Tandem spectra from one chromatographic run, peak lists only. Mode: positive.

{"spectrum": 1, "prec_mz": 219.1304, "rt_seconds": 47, "peakList": {"82.062": 0.046, "87.100": 0.092, "132.101": 0.414, "157.991": 0.062, "173.128": 0.299, "174.129": 0.068, "176.118": 0.130, "200.127": 0.051, "201.038": 0.092, "201.122": 0.170, "214.149": 0.071, "219.133": 1.000}}

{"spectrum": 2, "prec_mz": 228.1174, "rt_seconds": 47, "peakList": {"111.076": 0.258, "116.069": 0.255, "124.953": 0.063, "128.950": 0.258, "134.043": 0.049, "163.934": 0.218, "186.959": 1.000, "204.969": 0.175, "209.110": 0.393, "222.231": 0.143, "228.121": 0.880}}

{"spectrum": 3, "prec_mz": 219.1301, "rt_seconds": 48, "peakList": {"86.110": 0.637, "98.061": 0.335, "115.006": 0.469, "132.101": 0.782, "155.998": 0.408, "169.980": 0.374, "173.127": 1.000, "197.102": 0.302}}

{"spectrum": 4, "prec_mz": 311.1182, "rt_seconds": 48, "peakList": {"168.015": 0.099, "182.084": 0.933, "187.070": 0.085, "197.121": 0.189, "248.100": 0.126, "250.874": 0.114, "266.157": 0.093, "309.196": 0.103, "311.123": 1.000}}

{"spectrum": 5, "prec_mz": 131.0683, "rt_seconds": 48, "peakList": {"86.088": 0.191, "113.056": 0.201, "113.963": 0.414, "131.072": 1.000}}

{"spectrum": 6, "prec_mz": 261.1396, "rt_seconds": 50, "peakList": {"86.095": 0.091, "129.066": 0.058, "132.102": 0.243, "133.107": 0.114, "143.119": 0.059, "166.908": 0.077, "189.122": 0.103, "197.106": 0.088, "197.128": 0.284, "198.102": 0.092, "242.146": 0.093, "243.098": 0.101, "243.135": 1.000, "261.139": 0.473}}

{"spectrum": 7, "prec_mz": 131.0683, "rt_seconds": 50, "peakList": {"95.046": 0.215, "113.065": 0.410, "131.072": 1.000}}

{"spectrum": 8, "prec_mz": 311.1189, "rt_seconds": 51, "peakList": {"136.077": 0.196, "165.057": 0.875, "166.051": 0.154, "182.081": 1.000, "183.085": 0.417, "184.067": 0.223, "202.091": 0.260, "203.084": 0.170, "213.127": 0.207, "228.121": 0.117, "248.089": 0.141, "294.106": 0.247, "295.037": 0.194, "309.122": 0.162}}

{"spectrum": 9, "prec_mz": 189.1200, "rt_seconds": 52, "peakList": {"76.077": 0.194, "97.991": 0.181, "103.961": 0.107, "132.078": 0.152, "132.105": 0.712, "132.168": 0.133, "133.106": 0.194, "143.117": 0.417, "155.101": 0.145, "171.113": 0.112, "172.042": 0.160, "189.123": 1.000}}

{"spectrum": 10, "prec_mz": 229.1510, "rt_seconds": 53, "peakList": {"116.072": 0.333, "126.103": 0.105, "130.109": 0.110, "131.965": 0.106, "138.905": 0.128, "145.928": 0.092, "186.957": 0.105, "212.099": 0.083, "229.155": 1.000}}

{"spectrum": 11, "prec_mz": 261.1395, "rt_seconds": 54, "peakList": {"171.115": 0.087, "197.127": 0.243, "201.037": 0.070, "206.142": 0.071, "219.051": 0.068, "225.123": 0.136, "237.001": 0.116, "242.147": 0.183, "243.133": 1.000, "259.085": 0.057}}

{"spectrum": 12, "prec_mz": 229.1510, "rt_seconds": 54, "peakList": {"116.076": 0.088, "137.132": 0.055, "162.909": 0.016, "183.115": 0.065, "186.952": 0.062, "193.929": 0.053, "229.154": 1.000}}

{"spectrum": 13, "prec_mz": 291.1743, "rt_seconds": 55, "peakList": {"110.077": 0.221, "157.015": 0.157, "157.086": 1.000, "158.089": 0.134, "159.077": 0.189, "160.121": 0.187, "164.920": 0.173, "213.088": 0.240, "252.969": 0.187, "272.163": 0.281, "274.127": 0.297, "275.098": 0.196, "289.179": 0.191}}

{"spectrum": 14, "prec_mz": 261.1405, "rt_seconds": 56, "peakList": {"131.065": 0.137, "132.110": 0.129, "133.098": 0.124, "171.112": 0.116, "176.983": 0.057, "183.149": 0.120, "191.059": 0.118, "219.057": 0.113, "220.988": 0.085, "243.137": 1.000, "244.131": 0.135, "244.150": 0.106, "256.155": 0.118, "257.002": 0.064, "261.141": 0.439}}

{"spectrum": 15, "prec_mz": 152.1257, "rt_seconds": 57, "peakList": {"106.994": 0.095, "117.091": 0.275, "128.056": 0.154, "135.105": 1.000, "152.129": 0.192}}

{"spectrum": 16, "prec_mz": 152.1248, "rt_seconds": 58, "peakList": {"117.090": 0.347, "135.102": 1.000, "136.107": 0.263}}

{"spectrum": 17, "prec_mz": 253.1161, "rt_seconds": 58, "peakList": {"120.080": 0.380, "129.108": 0.343, "130.964": 0.178, "166.085": 0.362, "206.142": 0.253, "207.118": 1.000, "207.143": 0.324, "208.158": 0.207, "208.981": 0.418, "209.124": 0.394, "211.978": 0.277, "213.015": 0.352, "222.077": 0.399, "234.847": 0.174, "253.116": 0.479}}

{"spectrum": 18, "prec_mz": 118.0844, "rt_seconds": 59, "peakList": {"105.520": 0.221, "118.087": 1.000}}

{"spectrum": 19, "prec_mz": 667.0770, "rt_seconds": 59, "peakList": {"212.915": 0.070, "269.934": 0.065, "272.951": 0.052, "289.941": 0.055, "339.895": 0.099, "349.958": 0.053, "352.938": 0.129, "358.971": 0.049, "392.034": 0.072, "455.013": 0.097, "465.201": 0.105, "477.000": 0.086, "477.992": 0.125, "540.013": 0.099, "541.005": 0.057, "558.027": 0.040, "588.011": 0.071, "620.683": 0.040, "622.032": 1.000, "622.120": 0.058, "623.035": 0.162}}

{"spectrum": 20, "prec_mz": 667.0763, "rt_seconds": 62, "peakList": {"249.055": 0.093, "254.924": 0.077, "268.096": 0.094, "281.047": 0.072, "283.956": 0.062, "302.046": 0.060, "315.006": 0.089, "331.953": 0.060, "351.958": 0.054, "352.937": 0.073, "373.960": 0.065, "411.933": 0.061, "440.108": 0.066, "461.003": 0.067, "488.987": 0.054, "533.064": 0.113, "570.031": 0.055, "579.768": 0.088, "621.671": 0.067, "622.024": 1.000, "622.124": 0.061, "623.036": 0.158}}

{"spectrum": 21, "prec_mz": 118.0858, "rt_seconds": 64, "peakList": {"117.962": 0.139, "118.088": 1.000}}

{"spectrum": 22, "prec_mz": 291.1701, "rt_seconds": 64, "peakList": {"142.947": 0.159, "157.084": 1.000, "158.086": 0.115, "188.965": 0.140, "272.155": 0.081}}

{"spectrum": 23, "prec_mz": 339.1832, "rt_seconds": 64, "peakList": {"112.055": 0.080, "159.091": 0.085, "170.059": 0.108, "188.072": 1.000, "189.068": 0.064, "205.097": 0.255, "206.101": 0.124, "207.027": 0.110, "214.127": 0.115, "286.222": 0.114, "286.984": 0.064}}

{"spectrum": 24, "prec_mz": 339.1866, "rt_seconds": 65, "peakList": {"188.071": 1.000, "205.100": 0.493, "205.136": 0.175, "206.103": 0.384, "230.237": 0.047, "267.147": 0.201, "275.148": 0.144, "305.225": 0.206, "309.114": 0.133}}

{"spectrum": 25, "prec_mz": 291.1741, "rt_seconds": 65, "peakList": {"132.105": 0.162, "155.106": 0.153, "157.086": 1.000, "159.072": 0.253, "195.101": 0.042, "203.106": 0.202, "206.007": 0.275, "251.102": 0.127, "251.132": 0.108, "266.912": 0.127, "273.089": 0.190}}

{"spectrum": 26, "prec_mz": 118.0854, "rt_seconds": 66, "peakList": {"117.095": 0.136, "117.965": 0.108, "118.087": 1.000}}

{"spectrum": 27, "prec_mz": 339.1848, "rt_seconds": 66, "peakList": {"146.055": 0.096, "147.081": 0.151, "187.009": 0.195, "187.116": 0.264, "188.068": 1.000, "189.080": 0.157, "190.036": 0.073, "192.873": 0.101, "205.096": 0.644, "263.127": 0.130, "321.972": 0.111, "336.682": 0.300}}

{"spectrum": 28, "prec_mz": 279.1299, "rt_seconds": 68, "peakList": {"116.073": 1.000, "136.075": 0.489, "149.025": 0.222, "219.057": 0.213, "236.939": 0.362, "243.044": 0.079, "262.111": 0.131, "263.096": 0.249, "264.089": 0.164, "277.180": 0.204, "279.127": 0.392}}

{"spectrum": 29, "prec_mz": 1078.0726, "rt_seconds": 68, "peakList": {"116.070": 0.096, "157.082": 1.000, "158.091": 0.167, "249.058": 0.093, "374.034": 0.051, "378.972": 0.106, "427.198": 0.064, "487.102": 0.118, "488.055": 0.086, "536.867": 0.069, "577.852": 0.058, "629.748": 0.130, "653.433": 0.084, "702.393": 0.064, "747.614": 0.103, "748.051": 0.058, "773.748": 0.049, "883.469": 0.125, "916.150": 0.128, "989.825": 0.056}}

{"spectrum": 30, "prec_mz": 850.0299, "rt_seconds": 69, "peakList": {"188.069": 0.404, "228.112": 0.147, "319.928": 0.117, "322.942": 0.106, "401.957": 0.096, "448.998": 0.167, "465.195": 0.163, "516.915": 0.154, "543.139": 0.122, "545.948": 0.161, "558.628": 0.145, "655.970": 0.140, "656.983": 0.122, "664.894": 0.145, "675.975": 0.167, "676.964": 0.161, "685.896": 0.128, "745.592": 0.099, "762.908": 0.151, "808.002": 1.000, "808.276": 0.156, "809.015": 0.197}}

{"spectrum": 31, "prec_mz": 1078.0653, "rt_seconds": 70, "peakList": {"157.082": 1.000, "158.093": 0.209, "227.091": 0.128, "258.963": 0.124, "433.916": 0.054, "437.677": 0.106, "445.132": 0.068, "667.069": 0.045, "790.897": 0.066, "856.294": 0.044, "931.288": 0.072, "1003.410": 0.089, "1007.722": 0.058, "1022.422": 0.078}}

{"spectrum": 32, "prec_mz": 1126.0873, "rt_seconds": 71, "peakList": {"158.087": 0.074, "188.048": 0.066, "188.072": 0.516, "189.069": 0.061, "189.107": 0.071, "205.096": 1.000, "206.100": 0.232, "206.141": 0.072, "227.085": 0.077, "249.060": 0.089, "334.211": 0.070, "565.967": 0.073, "744.401": 0.112, "749.968": 0.081, "880.488": 0.096, "917.987": 0.054, "922.016": 0.332, "922.974": 0.068, "923.014": 0.138, "924.106": 0.081, "940.094": 0.079, "1024.970": 0.084}}

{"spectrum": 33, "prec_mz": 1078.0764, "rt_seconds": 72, "peakList": {"157.084": 1.000, "158.107": 0.110, "159.086": 0.083, "206.129": 0.066, "228.117": 0.081, "283.118": 0.085, "426.203": 0.088, "429.170": 0.065, "501.089": 0.073, "649.766": 0.096, "695.699": 0.071, "731.606": 0.045, "846.651": 0.077, "892.781": 0.060, "929.001": 0.120, "943.963": 0.044, "949.380": 0.073, "986.974": 0.060, "1001.771": 0.070, "1041.951": 0.057, "1050.991": 0.082}}

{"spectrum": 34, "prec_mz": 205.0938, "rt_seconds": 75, "peakList": {"146.061": 0.179, "188.071": 1.000, "189.077": 0.060}}

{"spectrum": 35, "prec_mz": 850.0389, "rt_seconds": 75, "peakList": {"228.111": 0.149, "229.156": 0.216, "249.054": 0.294, "299.926": 0.216, "342.045": 0.253, "432.956": 0.208, "456.881": 0.238, "497.115": 0.186, "515.965": 0.271, "633.007": 0.268, "666.793": 0.126, "675.994": 0.398, "699.534": 0.334, "736.046": 0.164, "748.041": 0.230, "789.992": 0.238, "807.896": 0.164, "807.995": 0.744, "808.998": 0.424, "815.938": 0.138, "837.555": 0.160, "850.038": 1.000}}

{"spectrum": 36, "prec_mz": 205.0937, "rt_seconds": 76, "peakList": {"146.059": 0.191, "159.091": 0.051, "188.070": 1.000, "189.076": 0.103}}

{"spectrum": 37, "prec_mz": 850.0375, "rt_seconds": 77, "peakList": {"205.094": 0.431, "206.135": 0.377, "228.133": 0.381, "247.948": 0.392, "249.064": 0.254, "259.945": 0.292, "283.145": 0.208, "319.941": 0.258, "322.010": 0.254, "322.931": 0.192, "343.037": 0.135, "363.906": 0.231, "399.074": 0.319, "543.952": 0.185, "581.983": 0.212, "604.818": 0.261, "630.219": 0.238, "655.958": 0.308, "675.986": 0.285, "808.006": 1.000, "809.009": 0.304, "850.045": 0.623}}

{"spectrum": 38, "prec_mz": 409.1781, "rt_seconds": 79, "peakList": {"133.086": 0.219, "159.095": 0.213, "188.071": 1.000, "188.201": 0.051, "194.006": 0.133, "205.060": 0.288, "205.100": 0.963, "206.139": 0.827, "206.193": 0.229, "207.157": 0.315, "234.119": 0.165, "273.114": 0.165, "274.118": 0.205, "280.843": 0.197, "294.993": 0.259, "336.952": 0.160, "342.176": 0.195, "356.989": 0.120, "362.961": 0.075, "377.195": 0.195}}

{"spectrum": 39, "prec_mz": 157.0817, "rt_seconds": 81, "peakList": {"139.961": 0.162, "157.084": 1.000}}

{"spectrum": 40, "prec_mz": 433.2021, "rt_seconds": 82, "peakList": {"188.070": 0.901, "190.138": 0.167, "205.097": 0.827, "228.123": 1.000, "287.115": 0.154, "380.206": 0.112, "418.035": 0.093}}

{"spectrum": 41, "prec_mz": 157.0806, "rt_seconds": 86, "peakList": {"110.074": 0.233, "112.113": 0.142, "157.084": 1.000}}

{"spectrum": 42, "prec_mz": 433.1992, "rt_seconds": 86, "peakList": {"184.018": 0.045, "188.076": 0.523, "189.071": 0.184, "190.096": 0.084, "205.097": 1.000, "205.765": 0.055, "227.080": 0.248, "228.117": 0.943, "229.125": 0.092, "229.152": 0.288, "249.068": 0.134, "295.191": 0.171, "297.239": 0.186}}

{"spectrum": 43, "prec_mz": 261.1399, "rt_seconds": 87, "peakList": {"113.059": 0.255, "128.960": 0.247, "130.050": 1.000, "132.016": 0.183, "132.102": 0.789, "133.107": 0.363, "143.122": 0.462, "152.062": 0.327, "168.181": 0.378, "169.136": 0.343, "170.117": 0.367, "198.106": 0.657, "199.107": 0.239, "210.997": 0.215, "216.129": 0.124, "219.869": 0.275, "219.889": 0.303, "243.135": 0.235, "244.119": 0.566, "256.058": 0.247, "259.118": 0.307}}

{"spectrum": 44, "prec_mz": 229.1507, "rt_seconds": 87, "peakList": {"84.043": 0.107, "116.073": 1.000, "118.089": 0.166, "130.086": 0.045, "183.112": 0.482, "185.169": 0.109, "186.954": 0.090}}

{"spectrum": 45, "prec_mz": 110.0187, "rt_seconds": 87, "peakList": {"90.509": 0.191, "98.513": 1.000, "99.531": 0.182, "108.515": 0.174, "110.022": 0.089}}

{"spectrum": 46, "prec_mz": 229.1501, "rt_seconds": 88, "peakList": {"86.093": 0.173, "116.070": 1.000, "117.069": 0.217, "118.089": 0.362, "138.092": 0.131, "183.073": 0.192, "183.112": 0.843, "184.107": 0.212, "186.959": 0.114, "211.108": 0.105, "212.019": 0.175}}

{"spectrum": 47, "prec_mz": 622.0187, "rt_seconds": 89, "peakList": {"188.010": 0.243, "212.916": 0.218, "228.912": 0.232, "267.939": 0.197, "268.981": 0.218, "287.125": 0.305, "292.922": 0.191, "309.965": 0.296, "331.947": 0.189, "351.962": 0.323, "352.026": 0.305, "354.951": 0.256, "391.971": 0.305, "413.974": 0.199, "415.968": 0.261, "419.886": 0.197, "475.992": 0.552, "540.010": 1.000, "558.013": 0.302, "558.050": 0.205, "578.899": 0.248, "589.044": 0.294}}

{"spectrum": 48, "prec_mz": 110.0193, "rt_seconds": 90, "peakList": {"87.006": 0.970, "99.009": 1.000, "110.018": 0.960}}

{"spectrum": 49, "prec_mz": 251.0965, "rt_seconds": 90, "peakList": {"111.963": 0.056, "193.918": 0.153, "206.139": 1.000, "207.136": 0.295, "214.124": 0.070, "229.117": 0.244, "251.097": 0.485}}

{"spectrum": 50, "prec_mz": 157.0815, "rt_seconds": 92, "peakList": {"139.958": 0.203, "146.981": 0.167, "157.083": 1.000}}

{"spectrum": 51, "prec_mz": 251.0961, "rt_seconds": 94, "peakList": {"111.080": 0.279, "129.106": 0.219, "137.982": 0.249, "192.075": 0.159, "206.138": 1.000, "207.140": 0.229, "217.124": 0.355, "251.098": 0.488}}

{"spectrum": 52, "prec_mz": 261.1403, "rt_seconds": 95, "peakList": {"86.063": 0.061, "86.094": 0.148, "129.065": 0.045, "132.102": 1.000, "133.105": 0.104, "142.047": 0.078, "198.111": 0.278, "199.114": 0.042, "243.137": 0.054, "244.116": 0.356, "245.099": 0.086}}

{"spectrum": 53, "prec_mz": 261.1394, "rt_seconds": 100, "peakList": {"84.037": 0.058, "86.097": 0.125, "87.103": 0.067, "120.079": 0.040, "130.052": 0.074, "132.078": 0.117, "132.101": 1.000, "133.109": 0.069, "159.064": 0.042, "189.121": 0.066, "198.113": 0.222, "215.137": 0.056, "217.951": 0.047, "236.986": 0.057, "243.130": 0.050, "244.123": 0.332, "245.092": 0.111, "245.124": 0.043}}

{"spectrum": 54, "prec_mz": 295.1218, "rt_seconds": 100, "peakList": {"86.097": 0.202, "120.081": 0.070, "164.086": 0.224, "166.083": 0.180, "197.132": 0.085, "197.893": 0.212, "217.855": 0.182, "231.112": 0.993, "232.095": 0.147, "252.979": 0.217, "263.237": 0.112, "276.141": 0.077, "277.119": 1.000, "278.127": 0.254, "293.107": 0.157}}

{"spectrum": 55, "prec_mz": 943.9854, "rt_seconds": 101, "peakList": {"149.901": 0.065, "214.858": 0.127, "224.128": 0.065, "262.706": 0.040, "393.977": 0.298, "469.922": 0.255, "610.922": 0.164, "742.053": 0.255, "748.250": 0.175, "804.684": 0.367, "810.517": 0.233, "813.361": 0.215, "841.351": 0.262, "863.721": 0.211, "892.470": 0.178, "900.013": 0.146, "905.098": 0.189, "930.982": 0.065, "935.113": 0.149, "943.978": 1.000}}

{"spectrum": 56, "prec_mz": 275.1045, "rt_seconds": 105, "peakList": {"130.066": 0.667, "132.150": 0.275, "146.027": 1.000, "154.992": 0.710, "189.015": 0.710, "260.107": 0.333}}

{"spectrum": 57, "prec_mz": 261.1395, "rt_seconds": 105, "peakList": {"84.049": 0.053, "86.099": 0.205, "130.049": 0.133, "132.102": 1.000, "133.103": 0.064, "159.091": 0.146, "170.054": 0.055, "170.099": 0.047, "170.121": 0.070, "196.919": 0.042, "198.113": 0.431, "199.116": 0.058, "215.148": 0.052, "244.117": 0.358, "245.091": 0.083, "245.118": 0.089}}

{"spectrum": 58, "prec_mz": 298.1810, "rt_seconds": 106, "peakList": {"102.055": 0.287, "104.054": 0.346, "136.065": 0.384, "139.018": 0.333, "145.032": 0.346, "163.038": 0.591, "164.089": 0.338, "179.181": 0.279, "196.124": 0.456, "207.128": 0.464, "213.036": 0.198, "232.836": 0.312, "235.102": 0.257, "251.146": 0.131, "252.135": 0.156, "253.132": 1.000, "257.247": 0.853, "258.250": 0.325, "283.129": 0.464, "283.185": 0.257, "292.095": 0.270, "296.147": 0.342}}

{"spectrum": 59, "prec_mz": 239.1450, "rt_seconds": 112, "peakList": {"89.061": 0.102, "133.050": 0.116, "133.081": 0.271, "174.109": 0.020, "175.996": 0.125, "195.119": 0.120, "239.149": 1.000}}

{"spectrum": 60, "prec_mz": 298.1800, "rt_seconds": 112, "peakList": {"123.117": 0.212, "129.100": 0.075, "133.074": 0.145, "155.075": 0.176, "175.094": 0.281, "186.123": 0.262, "192.069": 0.284, "207.118": 0.203, "251.118": 0.123, "253.131": 1.000, "254.122": 0.201, "257.145": 0.134, "257.254": 0.214, "277.870": 0.209, "283.174": 0.326}}

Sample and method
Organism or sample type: Homo sapiens
Acquired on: maXis
Preparation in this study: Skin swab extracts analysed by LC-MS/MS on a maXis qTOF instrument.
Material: skin swab extract
Title: skin swabs
Keywords: skin swabs, lesions
